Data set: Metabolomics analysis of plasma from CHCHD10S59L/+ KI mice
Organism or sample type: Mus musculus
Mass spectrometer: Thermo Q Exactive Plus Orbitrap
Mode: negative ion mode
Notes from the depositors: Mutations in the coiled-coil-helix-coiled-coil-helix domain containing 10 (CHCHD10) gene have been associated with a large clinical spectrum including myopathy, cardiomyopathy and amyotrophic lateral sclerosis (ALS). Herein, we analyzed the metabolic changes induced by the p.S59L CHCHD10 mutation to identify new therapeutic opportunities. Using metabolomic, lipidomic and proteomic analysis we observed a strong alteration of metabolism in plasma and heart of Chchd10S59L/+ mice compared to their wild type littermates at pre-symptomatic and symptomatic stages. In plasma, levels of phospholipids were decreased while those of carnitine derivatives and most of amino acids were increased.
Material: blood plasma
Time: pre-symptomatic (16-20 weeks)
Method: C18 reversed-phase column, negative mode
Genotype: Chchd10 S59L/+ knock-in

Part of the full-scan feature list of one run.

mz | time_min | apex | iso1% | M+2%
294.030 | 3.39 | 3.3e5 | - | -
288.937 | 3.39 | 2.8e5 | - | -
256.105 | 3.39 | 2.4e5 | 13 | -
118.926 | 3.39 | 2.4e5 | - | -
248.033 | 3.39 | 2.3e5 | - | -
318.010 | 3.39 | 2.5e5 | - | -
312.003 | 3.39 | 2.1e5 | - | -
142.050 | 3.39 | 3.6e5 | 9 | 16
123.901 | 3.39 | 2.3e5 | - | -
118.926 | 3.41 | 2.6e5 | - | -
61.987 | 3.41 | 2.5e5 | - | -
172.829 | 3.42 | 9.0e5 | - | -
122.893 | 3.42 | 4.2e5 | - | -
147.065 | 3.43 | 2.8e5 | 12 | -
255.823 | 3.44 | 2.6e5 | - | -
61.987 | 3.45 | 2.2e5 | - | -
257.820 | 3.46 | 2.5e5 | - | -
118.926 | 3.48 | 2.7e5 | - | -
118.926 | 3.49 | 2.6e5 | - | -
118.926 | 3.53 | 2.7e5 | - | -
118.926 | 3.56 | 2.5e5 | - | -
118.926 | 3.62 | 2.6e5 | - | -
324.073 | 3.63 | 2.3e5 | - | -
270.121 | 3.63 | 1.8e5 | 10 | -
61.987 | 3.66 | 2.4e5 | - | -
119.034 | 3.69 | 3.2e5 | - | -
118.926 | 3.73 | 2.6e5 | - | -
277.087 | 3.76 | 3.9e5 | 14 | -
188.092 | 3.76 | 1.8e5 | 10 | -
61.987 | 3.79 | 2.4e5 | - | -
245.115 | 3.81 | 5.3e5 | 12 | -
118.926 | 3.83 | 2.5e5 | - | -
113.023 | 3.85 | 2.8e5 | 9 | -
352.854 | 3.85 | 4.6e5 | - | -
90.026 | 3.85 | 2.2e5 | - | -
117.055 | 3.85 | 1.9e5 | - | -
297.120 | 3.90 | 2.3e5 | - | -
142.050 | 3.91 | 2.9e5 | - | -
117.055 | 3.92 | 7.4e5 | 7 | -
118.926 | 3.92 | 2.6e5 | - | -
118.926 | 3.97 | 2.5e5 | - | -
61.987 | 3.98 | 2.2e5 | - | -
119.034 | 4.00 | 3.2e5 | - | -
113.925 | 4.04 | 1.8e5 | - | -
118.926 | 4.06 | 2.4e5 | - | -
61.987 | 4.08 | 2.5e5 | - | -
170.941 | 4.11 | 1.7e5 | - | -
144.066 | 4.11 | 2.7e5 | 8 | -
179.936 | 4.12 | 2.6e5 | - | -
163.941 | 4.15 | 2.4e5 | - | -
198.936 | 4.17 | 8.6e5 | - | -
118.926 | 4.17 | 2.4e5 | - | -
119.034 | 4.19 | 3.1e5 | - | -
99.925 | 4.20 | 4.5e5 | - | -
118.926 | 4.20 | 2.5e5 | - | -
119.034 | 4.21 | 3.5e5 | 6 | -
197.902 | 4.23 | 3.1e5 | - | -
233.931 | 4.25 | 2.8e5 | 8 | -
118.926 | 4.25 | 2.3e5 | - | -
235.073 | 4.27 | 2.8e5 | 11 | -
119.034 | 4.28 | 3.0e5 | 5 | -
119.034 | 4.30 | 3.2e5 | - | -
99.925 | 4.40 | 4.7e5 | - | -
205.936 | 4.40 | 2.0e5 | - | -
161.849 | 4.40 | 1.7e5 | - | -
118.926 | 4.41 | 2.5e5 | - | -
207.836 | 4.43 | 8.3e5 | - | -
209.834 | 4.43 | 2.7e5 | - | -
118.926 | 4.44 | 2.5e5 | - | -
61.987 | 4.44 | 2.4e5 | - | -
163.846 | 4.45 | 1.7e5 | - | -
205.839 | 4.45 | 8.1e5 | - | -
212.054 | 4.45 | 3.7e5 | - | -
119.034 | 4.46 | 3.4e5 | - | -
99.925 | 4.46 | 4.5e5 | - | -
74.023 | 4.46 | 3.3e5 | - | -
288.990 | 4.46 | 3.3e5 | - | -
61.987 | 4.46 | 2.7e5 | - | -
118.926 | 4.51 | 2.4e5 | - | -
283.069 | 4.53 | 6.2e5 | 12 | -
225.897 | 4.54 | 6.1e5 | - | -
119.034 | 4.54 | 3.2e5 | - | -
215.868 | 4.54 | 7.1e5 | - | -
61.987 | 4.58 | 2.6e5 | - | -
285.910 | 4.64 | 2.0e5 | - | -
118.926 | 4.64 | 2.4e5 | - | -
61.987 | 4.65 | 2.6e5 | - | -
144.066 | 4.66 | 2.9e5 | - | -
308.099 | 4.66 | 1.9e5 | - | -
217.865 | 4.67 | 4.6e5 | - | -
117.018 | 4.69 | 2.7e5 | - | -
118.926 | 4.69 | 2.4e5 | - | -
175.061 | 4.70 | 1.9e5 | - | -
117.055 | 4.73 | 1.0e6 | 7 | -
118.926 | 4.73 | 2.5e5 | - | -
241.921 | 4.73 | 2.0e5 | - | -
261.979 | 4.74 | 2.4e5 | - | -
118.926 | 4.75 | 2.4e5 | - | -
117.018 | 4.75 | 2.7e5 | 6 | -
119.034 | 4.76 | 3.5e5 | - | -
257.078 | 4.80 | 2.2e5 | - | -
118.926 | 4.81 | 2.5e5 | - | -
113.925 | 4.82 | 2.2e5 | - | -
118.926 | 4.83 | 2.5e5 | - | -
241.921 | 4.85 | 2.3e5 | - | -
117.055 | 4.85 | 1.1e6 | 6 | -
261.979 | 4.86 | 3.3e5 | - | -
159.065 | 4.87 | 3.4e5 | 12 | -
235.082 | 4.89 | 4.0e5 | 10 | -
309.110 | 4.90 | 9.5e5 | 15 | -
128.034 | 4.90 | 4.2e5 | 7 | -
118.926 | 4.93 | 2.5e5 | - | -
227.894 | 4.93 | 2.1e5 | - | -
328.046 | 4.94 | 2.0e5 | 14 | -
219.845 | 4.94 | 1.9e5 | - | -
118.926 | 4.96 | 2.5e5 | - | -
61.987 | 4.99 | 3.0e5 | - | -
394.113 | 4.99 | 2.5e5 | 18 | -
164.071 | 5.00 | 1.2e6 | 10 | -
236.093 | 5.01 | 7.9e5 | - | -
425.042 | 5.01 | 1.8e5 | 41 | -
118.926 | 5.01 | 2.6e5 | - | -
161.081 | 5.05 | 1.7e5 | - | -
132.867 | 5.08 | 2.0e5 | - | -
118.926 | 5.09 | 2.7e5 | - | -
313.057 | 5.11 | 3.1e5 | 19 | -
61.987 | 5.13 | 3.0e5 | - | -
113.925 | 5.13 | 2.7e5 | - | -
365.948 | 5.14 | 2.6e5 | 14 | 66
386.006 | 5.14 | 1.7e5 | 15 | -
277.060 | 5.14 | 3.6e5 | 12 | 38
118.926 | 5.14 | 2.6e5 | - | -
118.926 | 5.16 | 2.8e5 | - | -
118.926 | 5.23 | 2.7e5 | - | -
281.090 | 5.23 | 2.1e5 | 13 | -
116.071 | 5.23 | 2.2e5 | - | -
113.925 | 5.25 | 2.8e5 | - | -
187.061 | 5.25 | 6.5e5 | 12 | -
118.926 | 5.26 | 2.7e5 | - | -
131.034 | 5.26 | 4.8e5 | - | -
429.155 | 5.26 | 4.6e5 | 22 | -
61.987 | 5.26 | 3.1e5 | - | -
117.018 | 5.26 | 2.8e5 | - | -
348.006 | 5.27 | 1.1e6 | 12 | -
407.173 | 5.27 | 6.5e5 | 24 | -
333.041 | 5.27 | 4.9e5 | 13 | -
116.049 | 5.27 | 4.6e5 | - | -
287.045 | 5.27 | 3.9e5 | 15 | 8
552.096 | 5.27 | 3.1e5 | 29 | -
338.947 | 5.27 | 3.0e5 | 16 | 67
261.042 | 5.27 | 3.0e5 | - | -
336.950 | 5.27 | 2.6e5 | 15 | -
357.021 | 5.27 | 1.8e5 | 26 | -
394.011 | 5.27 | 5.0e5 | 20 | -
113.925 | 5.27 | 3.2e5 | - | -
351.014 | 5.27 | 2.0e5 | - | -
339.058 | 5.27 | 1.9e5 | 13 | -
249.063 | 5.29 | 6.5e5 | 12 | -
61.987 | 5.30 | 2.9e5 | - | -
117.918 | 5.30 | 2.0e5 | - | -
118.926 | 5.31 | 2.6e5 | - | -
100.003 | 5.33 | 6.1e5 | - | -
262.034 | 5.33 | 5.7e5 | - | -
103.039 | 5.34 | 2.3e5 | - | -
150.055 | 5.34 | 2.2e5 | - | -
118.926 | 5.34 | 2.7e5 | - | -
197.808 | 5.39 | 2.0e5 | - | -
119.034 | 5.40 | 3.6e5 | - | -
61.987 | 5.41 | 2.7e5 | - | -
213.004 | 5.41 | 1.7e5 | - | -
118.926 | 5.41 | 2.6e5 | - | -
118.058 | 5.41 | 2.3e5 | - | -
195.810 | 5.41 | 1.7e5 | - | -
61.987 | 5.43 | 2.9e5 | - | -
261.979 | 5.43 | 2.0e5 | - | -
118.926 | 5.46 | 2.8e5 | - | -
229.119 | 5.50 | 1.7e5 | - | -
157.862 | 5.53 | 3.4e5 | - | -
205.839 | 5.54 | 5.9e5 | - | -
118.926 | 5.54 | 2.7e5 | - | -
367.199 | 5.55 | 4.1e5 | 19 | -
370.137 | 5.55 | 2.0e5 | 15 | -
118.926 | 5.56 | 2.6e5 | - | -
253.120 | 5.56 | 1.8e5 | 16 | -
219.845 | 5.56 | 1.7e5 | - | -
428.112 | 5.57 | 6.1e5 | 20 | 29
118.926 | 5.59 | 2.7e5 | - | -
125.023 | 5.59 | 1.8e5 | - | -
117.918 | 5.59 | 1.9e5 | - | -
209.834 | 5.59 | 1.9e5 | - | -
195.077 | 5.63 | 1.7e5 | - | -
118.926 | 5.64 | 2.7e5 | - | -
119.034 | 5.64 | 3.4e5 | - | -
225.088 | 5.65 | 2.5e5 | - | -
271.015 | 5.65 | 2.3e5 | - | -
286.091 | 5.66 | 5.3e5 | 12 | -
184.061 | 5.66 | 4.9e5 | 10 | -
318.029 | 5.66 | 2.5e5 | 16 | -
118.926 | 5.67 | 2.8e5 | - | -
151.039 | 5.67 | 2.0e5 | - | -
117.918 | 5.72 | 1.8e5 | - | -
357.083 | 5.74 | 5.0e5 | 18 | -
202.018 | 5.74 | 1.7e5 | - | -
117.055 | 5.75 | 4.3e5 | - | -
200.092 | 5.78 | 2.0e5 | 13 | -
119.034 | 5.79 | 3.6e5 | - | -
109.065 | 5.79 | 2.6e5 | 11 | -
266.068 | 5.79 | 2.4e5 | 13 | -
153.055 | 5.79 | 1.9e5 | - | -
171.066 | 5.79 | 1.8e5 | - | -
203.082 | 5.81 | 3.5e5 | 11 | -
61.987 | 5.81 | 3.2e5 | - | -
118.926 | 5.81 | 3.1e5 | - | -
275.104 | 5.81 | 2.3e5 | - | -
212.054 | 5.82 | 2.4e5 | - | -
101.023 | 5.83 | 2.8e5 | - | -
118.926 | 5.84 | 2.7e5 | - | -
329.088 | 5.85 | 2.8e5 | 18 | -
189.076 | 5.86 | 2.3e5 | - | -
203.002 | 5.86 | 2.1e5 | - | -
162.838 | 5.88 | 1.7e5 | - | -
122.893 | 5.89 | 4.1e5 | - | -
160.841 | 5.89 | 1.9e5 | - | -
207.836 | 5.90 | 5.8e5 | - | -
119.034 | 5.90 | 3.9e5 | - | -
118.926 | 5.90 | 3.0e5 | - | -
117.918 | 5.90 | 1.9e5 | - | -
118.926 | 5.93 | 2.7e5 | - | -
168.066 | 5.93 | 3.4e5 | 9 | -
395.194 | 5.95 | 9.6e5 | 18 | 3
164.035 | 5.95 | 5.8e5 | 9 | -
118.926 | 5.96 | 2.6e5 | - | -
93.033 | 5.96 | 4.5e5 | 13 | -
119.034 | 5.96 | 3.0e5 | - | -
118.926 | 6.00 | 2.8e5 | - | -
287.017 | 6.00 | 2.5e5 | 11 | 13
99.044 | 6.02 | 2.3e5 | - | -
117.918 | 6.02 | 2.2e5 | - | -
187.061 | 6.02 | 2.1e5 | 12 | -
135.044 | 6.03 | 2.4e5 | 11 | -
163.039 | 6.04 | 2.9e5 | 12 | -
325.974 | 6.04 | 2.6e5 | 15 | -
175.097 | 6.04 | 2.3e5 | 9 | -
249.038 | 6.04 | 5.2e5 | 11 | -
113.925 | 6.04 | 3.8e5 | - | -
326.148 | 6.05 | 3.6e5 | 13 | -
270.121 | 6.05 | 2.0e5 | - | -
202.108 | 6.06 | 1.8e5 | - | -
117.918 | 6.07 | 1.9e5 | - | -
118.926 | 6.12 | 2.9e5 | - | -
136.871 | 6.14 | 3.0e5 | 9 | -
119.034 | 6.15 | 3.6e5 | - | -
61.987 | 6.15 | 3.1e5 | - | -
276.049 | 6.18 | 1.7e5 | - | -
204.981 | 6.21 | 5.3e5 | 7 | 5
270.121 | 6.21 | 2.8e5 | 11 | -
119.034 | 6.22 | 3.8e5 | 6 | -
118.926 | 6.22 | 2.6e5 | - | -
289.974 | 6.24 | 3.0e5 | - | -
168.066 | 6.24 | 2.9e5 | 13 | -
113.925 | 6.25 | 3.4e5 | - | -
131.070 | 6.26 | 3.3e5 | 10 | -
259.130 | 6.26 | 6.3e5 | - | -
207.114 | 6.27 | 1.7e5 | - | -
61.987 | 6.29 | 3.1e5 | - | -
118.926 | 6.29 | 2.9e5 | - | -
202.108 | 6.29 | 6.9e5 | 9 | -
180.030 | 6.30 | 4.1e5 | - | -
370.137 | 6.30 | 2.4e5 | - | -
101.060 | 6.31 | 4.5e5 | - | -
117.918 | 6.31 | 2.3e5 | - | -
167.032 | 6.31 | 8.2e5 | - | -
229.003 | 6.32 | 1.7e5 | - | -
118.926 | 6.33 | 2.8e5 | - | -
119.034 | 6.35 | 3.7e5 | - | -
158.978 | 6.36 | 1.9e5 | - | -
385.091 | 6.37 | 2.3e5 | 19 | -
384.153 | 6.37 | 2.6e5 | 18 | -
144.045 | 6.40 | 7.9e5 | - | -
117.918 | 6.40 | 2.1e5 | - | -
224.057 | 6.41 | 3.0e5 | - | -
276.157 | 6.41 | 2.8e5 | 15 | -
118.926 | 6.42 | 3.0e5 | - | -
169.014 | 6.44 | 3.2e5 | - | -
199.061 | 6.45 | 1.7e5 | - | -
118.926 | 6.50 | 2.8e5 | - | -
219.087 | 6.50 | 7.2e5 | - | -
128.034 | 6.50 | 3.8e5 | 6 | -
281.112 | 6.50 | 2.7e5 | - | -
171.066 | 6.50 | 1.9e5 | - | -
285.183 | 6.53 | 2.2e5 | - | -
117.918 | 6.54 | 2.2e5 | - | -
118.926 | 6.55 | 2.7e5 | - | -
156.066 | 6.56 | 2.9e5 | 12 | -
359.099 | 6.56 | 2.4e5 | 16 | -
226.070 | 6.58 | 5.8e5 | - | -
118.926 | 6.58 | 2.7e5 | - | -
244.029 | 6.58 | 2.5e5 | - | -
101.060 | 6.59 | 2.2e5 | - | -
174.022 | 6.60 | 5.8e5 | 6 | -
337.145 | 6.60 | 3.2e5 | 15 | -
143.034 | 6.62 | 1.7e5 | - | -
118.926 | 6.62 | 2.8e5 | - | -
144.923 | 6.69 | 9.0e5 | - | -
134.874 | 6.69 | 2.6e5 | - | -
146.938 | 6.69 | 2.1e5 | - | -
162.019 | 6.70 | 3.5e5 | 11 | -
117.918 | 6.70 | 2.2e5 | - | -
232.976 | 6.70 | 4.0e5 | - | -
118.926 | 6.70 | 2.8e5 | - | -
119.034 | 6.72 | 3.6e5 | - | -
202.108 | 6.73 | 8.0e5 | - | -
61.987 | 6.76 | 3.0e5 | - | -
139.039 | 6.77 | 2.0e5 | - | -
321.150 | 6.77 | 4.3e5 | 15 | -
206.043 | 6.77 | 1.8e5 | - | -
182.045 | 6.78 | 1.1e6 | 9 | -
250.034 | 6.78 | 7.4e5 | 10 | -
123.032 | 6.78 | 4.6e5 | 8 | -
119.034 | 6.78 | 3.5e5 | - | -
122.024 | 6.78 | 2.6e5 | - | -
272.016 | 6.78 | 1.7e5 | - | -
314.209 | 6.78 | 2.8e5 | 18 | -
372.974 | 6.78 | 1.8e5 | - | -
96.968 | 6.80 | 3.8e5 | - | -
190.928 | 6.80 | 2.5e5 | - | -
102.956 | 6.83 | 2.7e5 | - | -
127.039 | 6.86 | 5.4e5 | 7 | -
226.108 | 6.90 | 1.7e5 | 16 | -
244.119 | 6.91 | 5.4e5 | 12 | -
299.078 | 6.91 | 3.3e5 | 18 | -
117.918 | 6.91 | 2.3e5 | - | -
175.097 | 6.91 | 2.1e5 | 11 | -
291.900 | 6.91 | 1.8e5 | - | -
189.076 | 6.91 | 2.0e5 | - | -
137.023 | 6.91 | 2.2e5 | - | -
118.926 | 6.92 | 3.2e5 | - | -
279.103 | 6.92 | 2.8e5 | 12 | -
315.097 | 6.95 | 2.9e5 | 14 | -
251.114 | 6.97 | 2.8e5 | 11 | -
118.926 | 6.97 | 2.7e5 | - | -
119.034 | 6.97 | 4.3e5 | - | -
117.918 | 6.98 | 2.3e5 | - | -
143.070 | 6.99 | 2.6e5 | - | -
109.028 | 6.99 | 4.5e5 | - | -
303.063 | 7.00 | 2.0e5 | 18 | -
226.070 | 7.01 | 1.2e6 | 8 | -
303.005 | 7.01 | 1.8e5 | - | -
114.091 | 7.01 | 1.7e5 | - | -
206.046 | 7.01 | 4.1e5 | - | -
216.041 | 7.01 | 1.9e5 | - | -
288.041 | 7.01 | 1.7e5 | - | -
118.926 | 7.02 | 2.6e5 | - | -
74.023 | 7.02 | 2.1e5 | - | -
109.028 | 7.02 | 5.2e5 | 9 | -
246.992 | 7.06 | 7.7e5 | - | -
323.135 | 7.07 | 2.8e5 | 20 | -
61.987 | 7.10 | 3.2e5 | - | -
308.009 | 7.10 | 5.8e5 | 14 | -
368.979 | 7.10 | 4.1e5 | 17 | -
122.893 | 7.10 | 4.1e5 | - | -
322.974 | 7.10 | 3.3e5 | - | -
306.979 | 7.10 | 1.8e5 | - | -
379.092 | 7.11 | 7.3e5 | 21 | -
236.010 | 7.11 | 6.6e5 | - | -
357.110 | 7.11 | 3.6e5 | 23 | -
355.000 | 7.11 | 3.5e5 | - | -
314.026 | 7.11 | 3.2e5 | 17 | -
238.007 | 7.11 | 2.2e5 | - | -
179.047 | 7.11 | 2.2e5 | - | -
348.922 | 7.11 | 2.1e5 | - | -
338.893 | 7.11 | 1.8e5 | - | -
375.997 | 7.11 | 1.8e5 | - | -
277.977 | 7.11 | 4.9e5 | - | -
340.984 | 7.11 | 3.4e5 | 16 | -
159.859 | 7.11 | 2.2e5 | - | -
148.040 | 7.11 | 1.9e5 | - | -
317.969 | 7.12 | 2.1e5 | - | -
217.865 | 7.12 | 4.7e5 | - | -
220.065 | 7.12 | 1.9e5 | - | -
215.868 | 7.13 | 7.9e5 | - | -
136.871 | 7.13 | 3.4e5 | - | -
119.034 | 7.14 | 3.9e5 | - | -
117.918 | 7.14 | 2.8e5 | - | -
234.077 | 7.16 | 5.2e5 | 16 | -
282.990 | 7.18 | 2.1e5 | 15 | -
243.172 | 7.19 | 5.2e5 | - | -
220.061 | 7.21 | 1.8e5 | 16 | -
61.987 | 7.24 | 2.9e5 | - | -
119.034 | 7.25 | 4.0e5 | 5 | -
244.119 | 7.26 | 4.9e5 | - | -
226.108 | 7.26 | 1.8e5 | - | -
252.088 | 7.28 | 7.7e5 | - | -
201.076 | 7.29 | 3.9e5 | 13 | -
118.926 | 7.30 | 2.8e5 | - | -
314.173 | 7.30 | 3.4e5 | - | -
203.092 | 7.30 | 2.4e5 | 11 | -
302.056 | 7.30 | 2.2e5 | - | -
111.080 | 7.31 | 2.4e5 | - | -
363.027 | 7.31 | 2.9e5 | 16 | -
